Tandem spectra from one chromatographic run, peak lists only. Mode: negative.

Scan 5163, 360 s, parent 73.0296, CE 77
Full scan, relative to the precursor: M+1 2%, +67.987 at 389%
71.3592 (6), 73.0296 (100)

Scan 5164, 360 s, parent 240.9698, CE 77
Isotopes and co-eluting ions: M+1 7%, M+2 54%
58.4572 (10), 59.0139 (100), 70.8690 (11), 112.5431 (10)

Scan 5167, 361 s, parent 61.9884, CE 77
45.9935 (6), 61.9885 (100)

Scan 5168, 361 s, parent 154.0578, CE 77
47.9995 (100)

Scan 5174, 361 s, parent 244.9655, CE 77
52.0539 (22), 58.9507 (23), 59.0140 (100), 154.1307 (26), 238.9556 (23)

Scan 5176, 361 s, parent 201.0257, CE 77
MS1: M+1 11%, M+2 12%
59.0139 (100), 157.0361 (7), 201.0256 (8)

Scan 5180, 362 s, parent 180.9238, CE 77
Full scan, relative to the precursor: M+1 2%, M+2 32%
64.9129 (18), 79.3110 (16), 83.0252 (100), 106.2603 (17), 168.3328 (17)

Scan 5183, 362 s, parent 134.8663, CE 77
46.0047 (2), 54.0811 (2), 75.0837 (2), 134.8656 (100)

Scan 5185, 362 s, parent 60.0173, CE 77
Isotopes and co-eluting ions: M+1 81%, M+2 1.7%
60.0173 (100)

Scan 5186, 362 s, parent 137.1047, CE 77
50.9491 (1), 52.9054 (1), 68.9320 (1), 93.0346 (3), 137.1048 (100)

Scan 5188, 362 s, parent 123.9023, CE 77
46.6674 (8), 47.0425 (7), 75.2958 (7), 94.0302 (8), 105.2150 (6), 112.4548 (7), 123.9025 (100)

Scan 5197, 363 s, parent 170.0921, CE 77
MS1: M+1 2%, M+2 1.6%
72.0093 (57), 109.0757 (14), 153.0656 (100), 170.0920 (60)

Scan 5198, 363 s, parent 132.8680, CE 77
57.0347 (4), 58.8910 (2), 132.8681 (100)

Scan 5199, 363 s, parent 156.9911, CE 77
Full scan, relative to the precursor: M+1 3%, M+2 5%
59.0140 (100), 62.0353 (5), 71.9887 (6)

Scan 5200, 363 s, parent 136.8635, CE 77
93.0348 (25), 93.0462 (6), 94.9806 (7), 136.8629 (100)

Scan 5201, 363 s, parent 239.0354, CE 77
59.0143 (15), 59.1131 (9), 61.9884 (100), 95.1420 (9), 111.5486 (9), 124.2440 (9), 167.1161 (9)

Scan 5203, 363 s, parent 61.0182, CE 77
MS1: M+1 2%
61.0182 (100)

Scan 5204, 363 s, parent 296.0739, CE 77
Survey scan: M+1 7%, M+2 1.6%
56.6407 (10), 61.9884 (100), 93.4657 (9), 113.8129 (10), 184.8656 (11), 279.4809 (10)

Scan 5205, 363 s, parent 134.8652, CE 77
53.8922 (2), 65.9134 (2), 134.8657 (100)

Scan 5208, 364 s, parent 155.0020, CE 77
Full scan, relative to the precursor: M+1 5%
44.3520 (100), 94.0805 (81), 144.7718 (90)

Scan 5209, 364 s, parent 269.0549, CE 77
143.0477 (100)

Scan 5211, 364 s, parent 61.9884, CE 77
45.9935 (6), 61.9885 (100)

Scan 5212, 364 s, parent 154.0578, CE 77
47.9995 (100), 154.0589 (2)

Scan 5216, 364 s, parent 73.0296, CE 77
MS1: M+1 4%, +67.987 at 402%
50.4613 (5), 73.0297 (100)

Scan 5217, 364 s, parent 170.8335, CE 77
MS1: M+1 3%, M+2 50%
83.5705 (11), 146.4911 (11), 170.8335 (100)

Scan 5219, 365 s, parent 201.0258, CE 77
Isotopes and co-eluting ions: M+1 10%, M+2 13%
59.0139 (100), 157.0358 (7), 201.0257 (8)

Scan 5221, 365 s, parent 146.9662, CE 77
45.9935 (4), 61.9885 (100)

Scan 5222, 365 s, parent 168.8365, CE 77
57.9954 (10), 94.8649 (9), 134.1738 (9), 168.8368 (100)

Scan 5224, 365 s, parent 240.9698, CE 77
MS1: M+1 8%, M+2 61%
59.0140 (100), 61.9884 (7), 71.8797 (9), 235.0494 (7)

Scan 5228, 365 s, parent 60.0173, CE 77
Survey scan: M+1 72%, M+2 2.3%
60.0173 (100)

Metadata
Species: Escherichia coli
Acquired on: Thermo Orbitrap Exploris 240
Time: 2 h
Strain: clinical isolate
Material: bacterial cell pellet
Dose: 4x MIC
Title: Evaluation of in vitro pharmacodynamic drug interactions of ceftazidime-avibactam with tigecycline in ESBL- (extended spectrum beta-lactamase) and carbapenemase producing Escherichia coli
